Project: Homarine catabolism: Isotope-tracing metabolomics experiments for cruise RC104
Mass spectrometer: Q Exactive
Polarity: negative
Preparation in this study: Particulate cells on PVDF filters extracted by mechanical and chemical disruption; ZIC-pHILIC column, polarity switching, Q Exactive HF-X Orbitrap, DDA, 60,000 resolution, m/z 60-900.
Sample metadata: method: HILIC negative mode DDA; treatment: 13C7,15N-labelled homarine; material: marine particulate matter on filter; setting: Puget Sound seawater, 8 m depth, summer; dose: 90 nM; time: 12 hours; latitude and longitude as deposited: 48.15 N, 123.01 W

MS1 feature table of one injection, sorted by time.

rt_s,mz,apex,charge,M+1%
4,96.9343,7.5e4,-,-
4,139.9165,2.6e4,-,-
5,143.9146,3.8e4,-,-
6,61.1147,7.2e4,-,-
6,114.9005,3.1e4,-,-
6,132.8667,3.1e4,-,-
6,98.9325,2.7e4,-,-
11,61.0177,3.7e4,-,-
11,289.8907,1.6e4,-,-
13,61.0029,1.7e4,-,-
14,61.9866,2.9e4,-,-
14,474.2855,1.6e4,-,-
16,292.1918,2.5e4,-,-
17,136.0505,8.5e4,-,-
17,99.0187,6.9e4,-,-
17,107.0238,4.8e4,-,-
19,133.0508,8.3e4,-,-
19,212.1312,4.2e4,-,-
19,89.0132,1.6e4,-,-
20,61.1148,9.6e4,-,-
20,211.2802,5.3e4,-,-
20,61.0361,4.4e4,-,-
21,160.0142,1.6e4,-,-
22,130.0399,8.1e4,-,-
22,225.0887,1.6e4,-,-
22,297.1528,1.4e4,-,-
22,212.3613,1.3e4,-,-
24,87.0075,1.3e4,-,-
24,129.0546,1.3e4,-,-
24,101.0231,1.3e4,-,-
28,212.0176,4.5e4,-,-
28,61.0167,4.2e4,-,-
28,145.9696,1.7e4,-,-
28,96.9105,1.5e4,-,-
31,268.9242,2.1e4,-,-
31,474.2856,1.8e4,-,-
33,294.1790,1.8e4,-,-
33,134.8650,1.5e4,-,-
34,147.0189,1.4e4,-,-
37,162.0775,1.5e4,-,-
37,377.9826,1.4e4,-,-
38,212.0173,4.0e4,-,-
40,334.8960,5.2e4,-,-
41,160.9484,3.3e4,-,-
41,139.9745,2.6e4,-,-
42,80.0105,8.8e4,-,-
42,121.0283,2.4e4,-,-
43,100.9448,3.2e4,-,-
45,178.9332,2.1e4,-,-
48,212.1228,1.8e4,-,-
48,211.0665,1.4e4,-,-
48,272.9215,1.3e4,-,-
49,522.8053,1.5e4,-,-
49,337.3304,1.4e4,-,-
52,204.9126,8.1e4,-,-
52,160.0142,1.7e4,-,-
53,121.0282,1.8e4,-,-
54,244.9055,6.5e4,-,-
54,211.2802,4.0e4,-,-
54,95.9844,1.7e4,-,-
54,109.0759,1.3e4,-,-
56,111.0551,6.5e4,-,-
56,133.0508,6.4e4,-,-
56,130.0399,6.2e4,-,-
56,121.0395,2.2e4,-,-
56,165.0772,1.8e4,-,-
56,94.9125,1.5e4,-,-
57,416.8416,3.7e4,-,-
57,350.8699,3.6e4,-,-
57,61.0167,3.5e4,-,-
57,135.0347,1.3e4,-,-
58,141.0003,8.9e4,-,-
58,133.9436,1.5e4,-,-
58,262.9073,1.4e4,-,-
60,212.1315,4.2e4,-,-
60,212.0253,2.0e4,-,-
61,272.9216,1.5e4,-,-
64,474.2855,1.5e4,-,-
65,294.9034,9.4e4,-,-
65,400.8676,4.7e4,-,-
65,310.8775,4.3e4,-,-
65,90.9322,1.6e4,-,-
66,61.0361,3.3e4,-,-
67,125.8979,2.6e4,-,-
67,121.0283,2.6e4,-,-
69,144.9744,7.6e4,-,-
69,167.0567,3.3e4,-,-
69,212.0162,3.2e4,-,-
70,102.0548,6.3e4,-,-
70,61.0167,4.5e4,-,-
70,212.2368,1.5e4,-,-
71,166.9565,7.5e4,-,-
71,118.9408,1.3e4,-,-
74,479.0692,1.9e4,-,-
75,123.9009,8.5e4,-,-
75,141.0003,7.6e4,-,-
75,165.0400,1.8e4,-,-
77,132.8667,3.8e4,-,-
77,211.2803,3.7e4,-,-
77,401.0272,1.5e4,-,-
